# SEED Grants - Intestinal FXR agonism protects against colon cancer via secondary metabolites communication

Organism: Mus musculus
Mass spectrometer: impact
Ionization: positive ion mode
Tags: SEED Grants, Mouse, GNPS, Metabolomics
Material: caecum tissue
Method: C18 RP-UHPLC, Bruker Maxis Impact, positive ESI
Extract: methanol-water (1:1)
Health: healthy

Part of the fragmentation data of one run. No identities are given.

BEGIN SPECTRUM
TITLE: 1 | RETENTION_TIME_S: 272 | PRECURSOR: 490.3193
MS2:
	150.0578	100.0
	133.0313	98.8
	104.0526	51.8
	277.2143	23.0
	433.2927	19.8
	183.1005	12.0
	125.0984	11.8
	259.2015	9.6
	166.0856	9.0
	151.1117	8.9
	120.0847	8.5
	330.2039	8.0
	197.1149	7.7
	392.2050	7.2
	153.0901	7.0
	225.1136	6.3
	312.1939	6.2
	163.1142	5.8
	102.0522	5.6
	488.3318	5.2
	231.2055	5.0
	151.0617	4.9
	217.1887	4.9
	130.0825	4.8
	175.1496	4.8
	97.1052	4.7
	323.2562	4.7
	275.2034	4.6
END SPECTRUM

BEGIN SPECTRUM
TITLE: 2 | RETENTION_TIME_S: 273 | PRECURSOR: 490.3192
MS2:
	197.1177	100.0
	198.1209	96.1
	133.0318	47.5
	150.0582	40.6
	104.0524	23.3
	199.1253	11.0
	125.0958	9.3
	433.2979	6.2
	151.1130	6.0
	225.1114	6.0
	277.2173	5.6
	183.1020	5.5
	97.1010	4.0
	102.0542	3.8
	147.1127	3.5
	163.1125	3.5
	107.0860	3.2
	312.1972	3.0
	151.0588	2.9
	134.0353	2.8
	135.0805	2.5
	313.1804	2.4
	116.0694	2.4
	278.2181	2.4
	165.0550	2.3
	128.0720	2.3
	105.0379	2.3
	407.3221	2.3
END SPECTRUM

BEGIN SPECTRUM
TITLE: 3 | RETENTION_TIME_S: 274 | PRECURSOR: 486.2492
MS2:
	197.1179	100.0
	198.1217	14.0
	196.1119	10.0
END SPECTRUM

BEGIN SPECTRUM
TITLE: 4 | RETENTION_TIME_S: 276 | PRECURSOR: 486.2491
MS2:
	197.1179	100.0
	198.1212	14.6
	196.1118	11.4
	199.1250	1.1
	182.0954	1.0
END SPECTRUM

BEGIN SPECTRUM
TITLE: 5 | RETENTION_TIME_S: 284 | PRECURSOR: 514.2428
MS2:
	225.1124	100.0
	183.1020	33.7
	226.1149	13.3
	224.1060	10.2
	184.0868	8.3
	182.0954	4.4
	369.1935	2.2
	387.2025	1.9
	227.1197	1.1
	247.0838	1.0
END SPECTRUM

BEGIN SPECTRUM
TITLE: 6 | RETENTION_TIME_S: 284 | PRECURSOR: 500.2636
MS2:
	211.0970	100.0
	211.1332	20.2
	212.1001	15.6
	197.1180	12.4
	210.0906	8.6
	183.1023	6.0
	500.2622	3.7
	184.0857	3.5
	212.1376	2.8
	210.1261	2.4
	196.1119	2.3
	198.1214	1.4
END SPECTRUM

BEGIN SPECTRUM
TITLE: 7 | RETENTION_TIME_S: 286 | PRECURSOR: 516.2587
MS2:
	225.1123	100.0
	183.1025	31.3
	226.1157	17.1
	224.1071	11.8
	184.0865	11.4
	188.0701	11.0
	184.1052	7.7
	182.0942	6.1
	211.0972	4.7
	144.0806	3.8
	146.0584	2.8
	227.1209	2.3
	206.0973	2.1
	316.1920	2.0
	214.0691	1.7
	161.0961	1.6
	293.2036	1.6
	179.0936	1.6
	382.2041	1.6
	120.0785	1.6
	464.2817	1.6
	180.0817	1.5
	225.0636	1.5
	107.0858	1.5
	247.1064	1.5
	242.2088	1.4
	146.1157	1.3
	205.0909	1.3
END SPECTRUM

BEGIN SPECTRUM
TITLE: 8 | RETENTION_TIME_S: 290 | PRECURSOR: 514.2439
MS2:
	225.1126	100.0
	183.1020	24.1
	226.1161	12.9
	224.1060	9.9
	184.0860	6.0
	182.0955	2.2
END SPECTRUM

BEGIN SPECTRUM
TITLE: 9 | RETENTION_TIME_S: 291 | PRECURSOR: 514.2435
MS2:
	225.1127	100.0
	183.1022	23.7
	224.1058	12.6
	226.1161	10.9
	184.0867	5.7
	182.0946	3.1
	179.0919	1.1
END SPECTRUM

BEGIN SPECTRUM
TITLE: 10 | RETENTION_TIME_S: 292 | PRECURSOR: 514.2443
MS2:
	225.1126	100.0
	183.1024	20.8
	226.1160	14.2
	184.0865	11.7
	224.1059	8.0
	182.0965	2.5
	185.0911	1.7
	227.1182	1.6
	188.0698	1.5
END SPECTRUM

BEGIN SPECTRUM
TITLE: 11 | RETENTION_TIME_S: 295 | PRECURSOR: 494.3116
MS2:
	208.0960	100.0
	162.0905	75.2
	182.0919	31.0
	492.3372	26.8
	494.3122	25.9
	183.1025	18.9
	192.0997	18.5
	290.1697	15.1
	134.0928	14.6
	121.0378	13.8
	173.1152	13.3
	211.0936	11.5
	139.0547	11.0
	209.0945	10.7
	144.0798	10.6
	107.0466	10.3
	448.3200	9.9
	295.2289	9.6
	163.1138	9.1
	155.1037	8.4
	347.0782	8.3
	475.3168	8.0
	352.1444	7.9
	418.9895	7.7
	111.0453	7.6
	432.3029	7.6
	130.0692	7.6
	193.1174	7.5
END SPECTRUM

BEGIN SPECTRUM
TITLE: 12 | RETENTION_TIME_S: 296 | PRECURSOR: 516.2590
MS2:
	225.1126	100.0
	183.1023	24.4
	184.0852	18.9
	226.1163	13.8
	310.1812	8.0
	211.0950	6.7
	224.1043	5.9
	188.0685	5.1
	182.0948	4.1
	227.1213	3.9
	109.0995	3.5
	295.2266	3.0
	146.0622	3.0
	173.1166	2.7
	240.1061	2.5
	185.0846	2.4
	95.0880	2.4
	468.2899	2.1
	264.1693	2.1
	154.0646	1.8
	161.1331	1.8
	293.2097	1.8
	151.1086	1.8
	514.3284	1.8
	194.1245	1.8
	227.0949	1.7
	267.1160	1.7
	111.1165	1.7
END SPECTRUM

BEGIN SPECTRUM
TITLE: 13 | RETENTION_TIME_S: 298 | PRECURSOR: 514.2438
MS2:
	225.1128	100.0
	184.0857	20.3
	226.1156	10.6
	224.1072	10.1
	183.0787	2.6
	185.0889	2.5
	211.0964	2.3
	465.2487	1.7
	227.1186	1.7
	466.2527	1.2
	183.1017	1.2
	447.2469	1.1
	483.2638	1.1
END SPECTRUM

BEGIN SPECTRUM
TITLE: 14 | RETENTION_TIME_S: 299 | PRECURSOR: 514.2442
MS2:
	225.1130	100.0
	184.0857	18.3
	226.1159	13.5
	183.1017	13.3
	224.1070	11.1
	183.0805	3.8
	447.2371	3.1
	185.0904	2.8
	465.2486	2.3
	197.1199	1.4
	188.0701	1.3
	448.2524	1.2
END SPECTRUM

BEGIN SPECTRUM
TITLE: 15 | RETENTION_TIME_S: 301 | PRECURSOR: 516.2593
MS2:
	225.1125	100.0
	183.1023	35.2
	226.1161	19.4
	184.0868	14.4
	224.1072	7.2
	182.0941	2.4
	227.1206	2.3
	188.0724	2.0
	185.0894	1.4
	212.1042	1.2
END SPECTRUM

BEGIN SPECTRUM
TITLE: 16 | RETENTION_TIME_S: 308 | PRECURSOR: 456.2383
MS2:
	183.1025	100.0
	184.1055	12.9
	182.0961	11.8
	120.0800	1.7
END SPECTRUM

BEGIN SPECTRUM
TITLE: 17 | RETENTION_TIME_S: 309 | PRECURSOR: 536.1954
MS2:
	183.1021	100.0
	263.0593	32.8
	184.1043	12.5
	182.0949	10.6
	264.0597	4.3
	262.0540	3.1
	534.3405	1.7
	215.0776	1.4
	130.0883	1.4
	293.2105	1.3
	188.0703	1.3
END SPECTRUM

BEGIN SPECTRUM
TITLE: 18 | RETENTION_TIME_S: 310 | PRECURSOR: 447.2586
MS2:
	137.0458	100.0
	150.0764	41.7
	445.3025	24.1
	429.2457	12.6
	270.2038	12.4
	153.0400	11.5
	196.1109	9.1
	271.2094	8.0
	138.0499	7.5
	199.1412	6.8
	151.0788	6.2
	154.0243	6.2
	260.1693	5.9
	431.2642	5.4
	252.1925	5.3
	277.2158	5.3
	152.0528	4.6
	165.0936	4.3
	214.1589	4.3
	133.0997	4.2
	222.1464	4.2
	185.0735	4.1
	293.2029	4.0
	125.0965	3.8
	197.1220	3.7
	263.1819	3.7
	384.2333	3.6
	94.0653	3.5
END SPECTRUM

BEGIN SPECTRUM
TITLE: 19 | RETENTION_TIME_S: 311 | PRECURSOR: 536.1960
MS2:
	183.1019	100.0
	263.0606	27.5
	182.0945	14.6
	184.1043	10.5
	188.0715	5.9
	264.0598	5.8
	200.1619	5.2
	351.1799	3.4
	197.1176	3.1
	262.0549	2.8
	534.3493	2.8
	534.3962	2.6
	533.3147	2.3
	518.3432	2.2
	234.1470	2.2
	178.0888	2.1
	369.1920	2.1
	238.1614	2.1
	346.2747	2.1
	249.0604	2.0
	411.2086	2.0
	262.1378	1.9
	129.0502	1.9
	348.2513	1.8
	120.0834	1.8
	243.1352	1.8
	109.1028	1.8
	164.0790	1.8
END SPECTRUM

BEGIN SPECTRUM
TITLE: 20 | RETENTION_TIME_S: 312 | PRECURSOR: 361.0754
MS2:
	348.0864	100.0
	349.0907	16.2
	304.0960	6.0
	330.0773	5.1
	328.0597	5.0
	361.0731	4.8
	302.0798	4.6
	350.0894	3.3
	286.0868	2.7
	305.0994	1.9
	320.0865	1.6
	287.0697	1.2
	346.0688	1.2
	312.0642	1.1
	329.0640	1.1
END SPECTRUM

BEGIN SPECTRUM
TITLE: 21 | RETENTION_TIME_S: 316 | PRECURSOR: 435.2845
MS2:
	139.0495	100.0
	390.0417	95.2
	348.0863	64.7
	435.2798	61.2
	121.0379	33.2
	374.0702	26.8
	391.0443	19.9
	417.2804	18.0
	110.0756	17.3
	156.0760	17.1
	139.1100	15.5
	375.0635	15.2
	408.0578	14.7
	140.0518	14.4
	349.0886	13.2
	205.1589	11.0
	159.1182	8.9
	159.0784	7.1
	142.0437	6.9
	113.1023	6.2
	93.0399	5.8
	121.1030	5.7
	105.0720	5.7
	121.0656	5.6
	133.0979	5.5
	157.0900	5.5
	381.7345	5.5
	168.0817	5.2
END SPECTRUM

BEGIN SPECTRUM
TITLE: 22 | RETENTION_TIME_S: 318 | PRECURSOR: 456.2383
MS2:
	183.1021	100.0
	184.1051	13.0
	182.0961	11.0
END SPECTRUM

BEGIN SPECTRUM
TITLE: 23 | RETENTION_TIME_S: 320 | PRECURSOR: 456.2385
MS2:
	183.1021	100.0
	182.0947	13.8
	184.1053	12.9
	185.1098	1.3
END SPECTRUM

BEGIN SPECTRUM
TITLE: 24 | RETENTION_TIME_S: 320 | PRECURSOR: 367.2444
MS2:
	367.2446	100.0
	159.1196	14.8
	333.1693	8.4
	175.9533	8.3
	119.0862	7.8
	173.1161	7.4
	135.0833	7.2
	358.0696	6.8
	161.1226	6.7
	168.0332	6.4
	215.1067	6.4
	349.2079	6.4
	351.1831	6.2
	355.2711	6.1
	172.0987	6.1
	147.0890	6.0
	306.9866	6.0
	230.1360	6.0
	181.0982	5.9
	182.1070	5.6
	341.1700	5.5
	163.1147	5.4
	149.1370	5.3
	178.1292	5.3
	109.1012	5.3
	239.0946	5.3
	101.0606	5.2
	112.0757	5.2
END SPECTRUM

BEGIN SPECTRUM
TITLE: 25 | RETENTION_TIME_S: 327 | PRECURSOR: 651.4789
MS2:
	337.2339	100.0
	338.2367	23.1
	335.2190	20.8
	340.1894	6.2
	336.2238	4.0
	337.1020	3.9
	339.2393	3.4
	319.2229	2.0
	649.3463	2.0
	337.2990	1.7
	409.1653	1.7
	211.0999	1.5
	359.2178	1.4
	341.1924	1.4
	343.1920	1.3
	347.1535	1.1
	211.1429	1.1
	352.2120	1.1
	334.2050	1.1
	534.5319	1.1
	551.3625	1.1
	86.0937	1.0
	531.3043	1.0
END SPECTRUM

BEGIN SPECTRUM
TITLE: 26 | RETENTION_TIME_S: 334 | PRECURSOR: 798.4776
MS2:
	197.1180	100.0
	198.1222	15.0
	409.2551	11.1
	196.1120	10.4
	762.4559	6.8
	486.2462	5.3
	491.3361	5.2
	409.1597	4.9
	473.3305	4.8
	183.1013	4.6
	485.2430	4.2
	410.2576	4.0
	391.2486	2.4
	763.4562	2.3
	487.2542	2.0
	199.1253	1.6
	125.0968	1.5
	474.3312	1.4
	195.1049	1.4
	335.2178	1.4
	780.4686	1.3
	509.3409	1.3
	490.3222	1.3
	410.1641	1.3
	484.2338	1.3
	411.2725	1.2
	277.2114	1.2
	319.2200	1.1
END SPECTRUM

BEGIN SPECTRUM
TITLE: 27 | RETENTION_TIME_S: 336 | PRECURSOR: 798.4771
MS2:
	197.1176	100.0
	198.1212	13.9
	196.1113	10.4
	486.2487	7.8
	485.2406	4.5
	473.3258	4.2
	487.2522	4.0
	491.3360	3.6
	183.1031	2.9
	763.4556	2.0
	762.4531	1.6
	474.3260	1.6
	488.2594	1.5
	199.1268	1.3
	409.2561	1.2
	182.0951	1.2
	277.2152	1.2
	492.3401	1.1
	125.0961	1.0
	509.3521	1.0
	181.0896	1.0
	391.2459	1.0
END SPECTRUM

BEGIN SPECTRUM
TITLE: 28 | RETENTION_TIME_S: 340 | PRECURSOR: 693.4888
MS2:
	381.2601	100.0
	335.2189	56.2
	382.2643	22.8
	336.2217	8.2
	383.2211	6.0
	379.2436	2.5
	383.2612	2.5
	337.2290	1.7
	243.1420	1.2
	333.2024	1.2
	277.2177	1.1
	384.2257	1.1
	381.2025	1.1
END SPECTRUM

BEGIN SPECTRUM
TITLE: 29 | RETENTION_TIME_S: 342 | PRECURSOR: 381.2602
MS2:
	381.2594	100.0
	199.1480	10.8
	179.1527	8.0
	229.0678	7.1
	95.0865	7.0
	261.2147	6.9
	327.7589	6.7
	109.1021	6.3
	303.2646	6.3
	379.2493	6.1
	164.1112	6.0
	225.0751	5.9
	144.0969	5.9
	93.0705	5.8
	269.1045	5.8
	269.1557	5.8
	168.0412	5.7
	275.1268	5.7
	105.0705	5.4
	206.0079	5.4
	285.1221	5.4
	277.2036	5.3
	127.0803	5.2
	226.9752	5.2
	81.0683	5.1
	285.2259	5.1
	140.9975	5.1
	125.0515	5.0
END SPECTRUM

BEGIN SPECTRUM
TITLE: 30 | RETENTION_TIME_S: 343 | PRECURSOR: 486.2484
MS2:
	211.0965	100.0
	212.1006	16.5
	183.1028	10.7
	210.0909	10.0
	197.1170	6.8
	184.0878	5.7
	182.0992	2.8
	179.0895	2.5
	213.0995	1.4
END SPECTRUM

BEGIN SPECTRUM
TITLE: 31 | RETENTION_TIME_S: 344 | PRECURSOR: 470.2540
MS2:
	197.1179	100.0
	198.1207	16.4
	196.1120	14.4
	183.1025	7.7
	182.0948	2.8
	470.2526	2.1
	184.1087	1.4
END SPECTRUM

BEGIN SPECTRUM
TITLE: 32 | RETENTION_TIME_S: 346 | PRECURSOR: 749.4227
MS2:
	437.1933	100.0
	438.1944	19.3
	434.2843	13.4
	436.3045	8.0
	409.1597	7.5
	410.2194	6.2
	392.2056	5.5
	362.2688	5.1
	335.2118	4.6
	183.1069	4.6
	747.4343	4.6
	138.0521	4.3
	367.2397	4.3
	433.2662	4.1
	363.2614	3.8
	635.2808	3.7
	733.5439	3.6
	197.1257	3.5
	156.0852	3.4
	435.2700	3.3
	444.2659	3.3
	279.2137	3.1
	439.1967	3.0
	519.4167	3.0
	729.4961	3.0
	357.1971	2.9
	376.1584	2.9
	386.2735	2.8
END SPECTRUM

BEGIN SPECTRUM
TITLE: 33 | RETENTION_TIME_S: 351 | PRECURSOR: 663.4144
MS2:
	369.1938	100.0
	335.2180	50.0
	387.2039	40.2
	351.2083	34.4
	371.2084	32.9
	353.2026	24.9
	269.1080	20.8
	349.2325	19.1
	370.2001	19.0
	247.0867	17.6
	336.2251	14.6
	337.2380	14.5
	303.1107	13.9
	267.0896	13.0
	347.2194	13.0
	663.4103	12.7
	352.1913	12.2
	388.2060	11.3
	333.1754	10.2
	389.2201	8.2
	622.0262	8.1
	261.1006	7.9
	188.0699	7.7
	273.1113	7.6
	183.1025	7.5
	500.2354	7.2
	349.1967	6.8
	251.0935	6.4
END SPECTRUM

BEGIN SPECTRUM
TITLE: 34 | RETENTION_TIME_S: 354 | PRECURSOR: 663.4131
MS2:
	369.1943	100.0
	387.2032	43.2
	287.1160	36.3
	351.1830	32.2
	663.4141	25.1
	247.0845	25.0
	269.1054	21.7
	370.1975	20.1
	285.0996	12.8
	273.0990	9.4
	303.1104	9.3
	335.2184	8.7
	388.2091	8.3
	231.0892	6.8
	352.1873	6.7
	261.0979	6.5
	349.2313	6.1
	255.0894	5.6
	229.0739	5.5
	251.0943	5.2
	288.1201	4.3
	333.1711	3.7
	371.1983	3.5
	211.0644	3.3
	267.0934	2.7
	248.0867	2.7
	389.2096	2.3
	367.1825	2.3
END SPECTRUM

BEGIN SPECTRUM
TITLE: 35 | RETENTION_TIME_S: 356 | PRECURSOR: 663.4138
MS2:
	369.1942	100.0
	351.1837	44.8
	387.2046	34.7
	247.0841	24.7
	335.2170	23.6
	273.0992	23.2
	370.1966	20.3
	663.4117	18.9
	285.1006	15.4
	349.2344	15.2
	287.1156	13.7
	229.0760	13.1
	303.1087	9.0
	231.0886	8.6
	388.2092	7.8
	269.1074	7.1
	352.1900	6.8
	367.1777	6.7
	336.2208	6.1
	251.0973	6.0
	371.2014	5.6
	255.0919	5.5
	261.0982	5.4
	243.0900	4.3
	274.1042	4.2
	248.0915	3.8
	211.0617	3.7
	353.2100	3.1
END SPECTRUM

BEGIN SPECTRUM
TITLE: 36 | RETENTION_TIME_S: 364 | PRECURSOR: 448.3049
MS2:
	448.3009	100.0
	335.2169	50.5
	137.0450	14.4
	336.2206	10.1
	308.1832	9.6
	320.2960	9.3
	366.2973	7.5
	140.0653	7.4
	430.2891	7.2
	316.2256	6.2
	317.2118	6.1
	334.1977	5.6
	166.0512	5.1
	334.2307	4.9
	173.1371	3.9
	431.2890	3.8
	262.1869	3.7
	348.2146	3.7
	373.2228	3.5
	199.1265	3.2
	153.1354	3.1
	401.2954	3.0
	446.3543	2.9
	279.1479	2.8
	321.2899	2.8
	229.1311	2.6
	213.0344	2.5
	169.1289	2.5
END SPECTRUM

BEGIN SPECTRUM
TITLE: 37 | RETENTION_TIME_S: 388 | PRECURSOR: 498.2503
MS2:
	211.0969	100.0
	212.0993	14.2
	183.1024	11.7
	210.0899	11.3
	184.0858	7.8
	185.0887	2.0
	95.0829	1.4
	350.2052	1.4
	182.0936	1.2
	213.1065	1.1
	203.0826	1.1
END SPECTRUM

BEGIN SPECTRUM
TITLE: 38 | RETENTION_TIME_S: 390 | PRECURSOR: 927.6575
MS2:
	353.1992	100.0
	335.1882	74.2
	595.4015	39.6
	354.2018	18.4
	613.4117	17.6
	631.4225	16.9
	596.4041	16.1
	317.1769	15.5
	371.2087	13.5
	336.1906	11.8
	614.4152	7.2
	632.4271	6.6
	597.4077	3.7
	318.1802	3.3
	355.2054	3.0
	372.2150	2.1
	337.1925	1.9
	633.4283	1.6
	615.4207	1.5
END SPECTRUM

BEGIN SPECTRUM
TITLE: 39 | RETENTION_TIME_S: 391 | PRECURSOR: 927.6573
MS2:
	353.1989	100.0
	335.1881	67.1
	595.4019	32.0
	354.2032	17.7
	371.2093	15.7
	613.4106	15.4
	317.1797	13.6
	596.4018	13.0
	631.4217	11.7
	336.1917	11.6
	614.4158	5.8
	632.4286	5.1
	318.1823	3.6
	355.2059	2.8
	372.2128	2.5
	337.1881	2.3
	597.4064	1.8
	633.4297	1.5
END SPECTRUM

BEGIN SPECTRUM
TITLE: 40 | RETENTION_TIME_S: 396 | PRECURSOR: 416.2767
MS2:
	416.2756	100.0
	317.2060	52.6
	318.2103	19.1
	298.2139	18.0
	201.0219	9.1
	119.0838	8.6
	107.0837	8.5
	183.1106	8.5
	374.2540	8.4
	316.2219	7.7
	263.0597	7.1
	199.1071	6.6
	121.0984	6.5
	133.0894	6.4
	249.1387	6.3
	91.0499	6.2
	299.2033	6.0
	299.2393	5.9
	270.1175	5.5
	95.1141	5.4
	123.0783	5.2
	319.2116	5.1
	149.1231	5.0
	197.1127	4.9
	203.1759	4.8
	311.2373	4.8
	123.1144	4.7
	414.3589	4.7
END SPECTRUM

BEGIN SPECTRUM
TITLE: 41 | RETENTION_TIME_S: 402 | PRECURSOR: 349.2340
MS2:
	349.2353	100.0
	217.0744	7.7
	133.1025	6.5
	135.1136	6.3
	333.1739	6.2
	166.0823	6.0
	97.0644	5.5
	265.2126	5.1
	163.1103	5.1
	265.1385	4.8
	178.1072	4.6
	133.0790	4.6
	98.0691	4.4
	128.0773	4.4
	93.0689	4.2
	189.0036	4.2
	334.1581	4.2
	121.1036	4.1
	193.0676	4.1
	289.1372	4.0
	259.0597	3.9
	149.1078	3.8
	267.0923	3.7
	202.0834	3.7
	334.2970	3.6
	304.1572	3.5
	131.0994	3.5
	142.9778	3.5
END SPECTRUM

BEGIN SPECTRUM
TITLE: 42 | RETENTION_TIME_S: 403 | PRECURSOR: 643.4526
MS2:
	349.2339	100.0
	350.2372	22.2
	351.2484	18.7
	367.1557	12.8
	317.2081	7.7
	351.1455	6.9
	349.1452	6.2
	369.1575	4.3
	368.1594	2.6
	352.2535	2.5
	366.1589	2.1
	353.1739	1.7
	350.1496	1.5
	318.2102	1.4
	387.1682	1.4
	352.1483	1.0
	624.3821	1.0
	365.1602	1.0
END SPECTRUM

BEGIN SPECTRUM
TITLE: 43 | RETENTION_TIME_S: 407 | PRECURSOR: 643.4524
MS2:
	349.2338	100.0
	350.2372	19.6
	317.2076	15.2
	367.1554	8.2
	369.1564	3.5
	349.1449	3.4
	351.2412	3.1
	318.2113	2.5
	351.1448	2.1
	366.1605	1.9
	368.1560	1.5
	387.1689	1.1
END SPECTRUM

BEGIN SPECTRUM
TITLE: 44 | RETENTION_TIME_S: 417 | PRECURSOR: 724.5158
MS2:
	150.0575	100.0
	364.2830	36.5
	430.2939	19.4
	412.2879	17.9
	104.0529	17.7
	133.0317	16.1
	366.2801	7.5
	151.0620	7.1
	413.2911	6.9
	166.0874	6.5
	365.2871	5.8
	431.2953	5.0
	277.2161	4.7
	263.2365	4.5
	245.2260	4.0
	318.2788	3.4
	120.0802	3.3
	147.1147	2.7
	152.0546	2.7
	109.1003	2.7
	454.2325	2.7
	317.2076	2.2
	394.2791	2.1
	161.1283	2.0
	125.0941	1.8
	133.1009	1.7
	428.3065	1.7
	134.0342	1.7
END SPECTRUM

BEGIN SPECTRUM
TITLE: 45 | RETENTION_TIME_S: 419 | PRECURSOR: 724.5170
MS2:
	150.0581	100.0
	364.2849	32.7
	133.0325	18.7
	412.2864	14.7
	166.0842	10.9
	104.0531	10.8
	120.0797	6.8
	366.2854	6.8
	318.2783	6.6
	151.1104	6.0
	429.3192	5.3
	245.2278	5.2
	365.2856	4.5
	161.1330	4.4
	423.3347	4.3
	151.0598	3.9
	109.0996	3.8
	95.0844	3.7
	263.2398	3.2
	277.2155	3.2
	189.1109	3.1
	413.2884	3.0
	430.2930	2.8
	394.2733	2.7
	428.3131	2.7
	424.3337	2.4
	319.2236	2.3
	382.3053	2.3
END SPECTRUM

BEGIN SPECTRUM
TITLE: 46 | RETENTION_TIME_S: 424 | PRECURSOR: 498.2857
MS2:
	211.1342	100.0
	197.1183	73.5
	498.2855	34.4
	212.1373	29.8
	198.1214	14.4
	210.1274	13.7
	196.1115	10.3
	483.2621	3.6
	213.1407	2.0
	225.1495	2.0
	466.2592	1.7
	484.2656	1.1
	191.0924	1.1
	199.1250	1.0
END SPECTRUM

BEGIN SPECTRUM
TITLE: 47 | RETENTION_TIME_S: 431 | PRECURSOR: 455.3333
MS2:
	455.3347	100.0
	120.0825	14.8
	183.1028	11.2
	115.0362	10.9
	197.0307	6.2
	197.1177	5.9
	363.2877	5.7
	225.0471	5.3
	93.0715	5.2
	119.0930	5.1
	193.0854	5.1
	322.2611	4.5
	135.1029	4.4
	304.1649	4.4
	169.9698	4.4
	288.0683	4.2
	361.7526	4.2
	355.1417	4.1
	233.0323	4.0
	285.0392	3.9
	410.3468	3.9
	220.9628	3.8
	452.3028	3.8
	159.1346	3.7
	161.1288	3.7
	118.0814	3.7
	175.9719	3.5
	201.1442	3.5
END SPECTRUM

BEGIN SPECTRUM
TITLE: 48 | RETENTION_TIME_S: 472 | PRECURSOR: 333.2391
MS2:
	333.2386	100.0
	149.0580	16.2
	331.2112	13.7
	133.1056	8.5
	202.1050	7.4
	131.0938	6.6
	105.0345	6.4
	112.0826	6.3
	272.8748	6.0
	294.1534	5.8
	267.1228	5.6
	73.0650	5.5
	244.1189	5.5
	200.8578	5.5
	220.0361	5.5
	175.0583	5.0
	207.0947	4.8
	121.1005	4.8
END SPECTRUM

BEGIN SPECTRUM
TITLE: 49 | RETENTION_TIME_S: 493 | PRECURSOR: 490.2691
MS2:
	211.1331	100.0
	210.1279	14.4
	353.7002	12.2
	212.1365	11.5
	197.1191	10.7
	436.2527	9.4
	354.2018	4.7
	487.3439	3.5
	195.1043	3.5
	221.1195	2.9
	211.2201	2.8
	412.1891	2.7
	164.0709	2.3
	354.7065	2.3
	355.2102	2.3
	196.1107	2.2
	270.0573	2.2
	353.2214	2.1
	214.1230	2.1
	453.3596	2.0
	201.1114	2.0
	437.2584	2.0
	151.0813	2.0
	213.1326	1.9
	180.0628	1.9
	211.1791	1.8
	312.1795	1.8
	386.2591	1.8
END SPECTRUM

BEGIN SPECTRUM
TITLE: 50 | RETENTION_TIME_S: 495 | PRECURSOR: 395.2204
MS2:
	174.9897	100.0
	189.0057	67.2
	173.0098	37.7
	176.9873	32.7
	203.0211	31.0
	191.0036	30.6
	148.9619	28.8
	177.0005	28.4
	170.9952	22.6
	209.0832	21.3
	149.0107	21.0
	181.0515	19.4
	131.0005	19.3
	156.9801	19.1
	167.0363	18.9
	116.9758	18.0
	199.0251	17.8
	195.0679	16.6
	161.0124	15.9
	185.0092	15.9
	142.9993	14.1
	118.9777	13.9
	158.9966	13.4
	157.0134	12.8
	367.1956	12.6
	179.0029	11.5
	175.0255	11.3
	205.0154	11.1
END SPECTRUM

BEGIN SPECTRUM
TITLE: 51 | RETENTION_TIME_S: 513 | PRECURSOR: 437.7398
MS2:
	211.1335	100.0
	235.0976	53.7
	210.1304	11.2
	189.1632	8.5
	400.7832	6.7
	234.0880	6.6
	93.0848	6.1
	147.0827	6.1
	158.0655	5.8
	114.9617	5.5
	180.0796	5.5
	150.0576	5.4
	191.1133	5.3
	342.1272	5.1
	195.1011	4.9
	236.0992	4.9
	245.0880	4.9
	419.2575	4.8
	280.0516	4.7
	113.9647	4.6
	293.1294	4.5
	141.0257	4.4
	185.1332	4.4
	207.0947	4.4
	116.9863	4.3
	269.7258	4.3
	352.1583	4.3
	383.8135	4.3
END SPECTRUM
